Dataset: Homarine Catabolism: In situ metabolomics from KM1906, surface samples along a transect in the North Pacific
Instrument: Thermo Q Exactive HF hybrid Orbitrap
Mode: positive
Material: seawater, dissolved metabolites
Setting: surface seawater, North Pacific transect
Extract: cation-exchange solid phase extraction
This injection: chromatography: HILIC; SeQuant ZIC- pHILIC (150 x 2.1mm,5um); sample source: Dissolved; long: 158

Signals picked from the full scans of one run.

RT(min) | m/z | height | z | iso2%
5.13 | 88.096 | 1.5e4 | - | -
5.13 | 262.238 | 1.5e4 | - | -
5.13 | 226.108 | 1.5e4 | - | -
5.13 | 265.177 | 1.5e4 | - | -
5.15 | 340.348 | 1.9e4 | - | -
5.15 | 65.027 | 1.5e4 | - | -
5.15 | 264.160 | 1.5e4 | - | -
5.16 | 143.083 | 4.2e4 | - | -
5.16 | 114.067 | 4.1e4 | - | -
5.16 | 148.993 | 4.1e4 | - | -
5.16 | 237.100 | 2.0e4 | - | -
5.16 | 334.310 | 1.8e4 | - | -
5.16 | 187.050 | 1.7e4 | - | -
5.16 | 149.117 | 1.5e4 | - | -
5.16 | 130.065 | 1.5e4 | - | -
5.18 | 262.172 | 1.8e4 | - | -
5.18 | 185.154 | 1.7e4 | - | -
5.19 | 288.253 | 1.5e4 | - | -
5.19 | 140.082 | 1.4e4 | - | -
5.21 | 217.061 | 1.9e4 | - | -
5.21 | 141.983 | 1.7e4 | - | -
5.21 | 330.264 | 1.5e4 | - | -
5.22 | 552.871 | 2.1e4 | - | -
5.22 | 199.049 | 2.0e4 | - | -
5.22 | 139.112 | 1.8e4 | - | -
5.22 | 139.075 | 1.7e4 | - | -
5.22 | 485.866 | 1.7e4 | - | -
5.22 | 194.997 | 1.6e4 | - | -
5.22 | 222.113 | 1.5e4 | - | -
5.24 | 209.013 | 2.0e4 | - | -
5.24 | 246.243 | 1.8e4 | - | -
5.24 | 409.052 | 1.8e4 | - | -
5.24 | 165.139 | 1.7e4 | - | -
5.26 | 134.090 | 5.8e4 | - | -
5.26 | 285.200 | 4.9e4 | - | -
5.26 | 98.090 | 2.3e4 | - | -
5.27 | 113.079 | 1.5e4 | - | -
5.27 | 104.107 | 1.5e4 | - | -
5.29 | 192.945 | 6.6e4 | - | -
5.29 | 385.976 | 2.1e4 | - | -
5.29 | 112.112 | 1.6e4 | - | -
5.30 | 180.102 | 1.7e4 | - | -
5.30 | 170.118 | 1.5e4 | - | -
5.30 | 489.010 | 1.5e4 | - | -
5.32 | 404.032 | 3.2e4 | - | -
5.32 | 357.098 | 3.1e4 | - | -
5.32 | 399.347 | 1.7e4 | - | -
5.32 | 251.985 | 1.6e4 | - | -
5.33 | 399.109 | 4.3e4 | - | -
5.33 | 182.105 | 2.7e4 | - | -
5.35 | 106.053 | 3.5e4 | - | -
5.35 | 388.212 | 2.2e4 | - | -
5.36 | 319.055 | 6.1e4 | - | -
5.36 | 226.160 | 5.4e4 | - | -
5.36 | 182.109 | 4.9e4 | - | -
5.36 | 180.096 | 4.8e4 | - | -
5.36 | 360.181 | 2.8e4 | - | -
5.36 | 262.144 | 2.4e4 | - | -
5.36 | 278.211 | 2.4e4 | - | -
5.36 | 109.065 | 2.0e4 | - | -
5.36 | 97.992 | 1.6e4 | - | -
5.38 | 134.090 | 8.2e4 | - | -
5.38 | 358.201 | 5.8e4 | 1 | -
5.38 | 110.072 | 5.3e4 | - | -
5.38 | 97.051 | 4.4e4 | - | -
5.38 | 133.084 | 4.2e4 | - | -
5.38 | 84.057 | 4.0e4 | - | -
5.38 | 117.066 | 2.8e4 | - | -
5.38 | 343.154 | 2.3e4 | - | -
5.38 | 150.128 | 2.2e4 | - | -
5.38 | 416.373 | 1.6e4 | - | -
5.39 | 98.090 | 7.8e4 | - | -
5.39 | 120.056 | 5.8e4 | - | -
5.39 | 96.056 | 5.8e4 | - | -
5.39 | 111.067 | 3.4e4 | - | -
5.39 | 158.097 | 3.1e4 | - | -
5.39 | 120.081 | 2.4e4 | - | -
5.39 | 108.045 | 2.2e4 | - | -
5.39 | 105.070 | 1.7e4 | - | -
5.41 | 69.045 | 5.2e4 | - | -
5.41 | 107.061 | 5.2e4 | - | -
5.41 | 85.051 | 5.0e4 | - | -
5.41 | 132.066 | 4.9e4 | - | -
5.41 | 123.056 | 3.3e4 | - | -
5.41 | 162.055 | 3.0e4 | - | -
5.41 | 191.164 | 2.6e4 | - | -
5.41 | 70.041 | 2.6e4 | - | -
5.41 | 98.061 | 2.5e4 | - | -
5.41 | 123.941 | 2.4e4 | - | -
5.41 | 339.088 | 1.9e4 | - | -
5.42 | 207.018 | 4.9e4 | - | -
5.42 | 93.041 | 4.5e4 | - | -
5.42 | 141.510 | 2.6e4 | - | -
5.42 | 316.285 | 2.0e4 | - | -
5.42 | 156.991 | 1.9e4 | - | -
5.44 | 144.081 | 4.3e4 | - | -
5.44 | 244.264 | 3.5e4 | - | -
5.44 | 127.087 | 3.2e4 | - | -
5.44 | 227.201 | 2.1e4 | - | -
5.45 | 80.050 | 7.9e4 | - | -
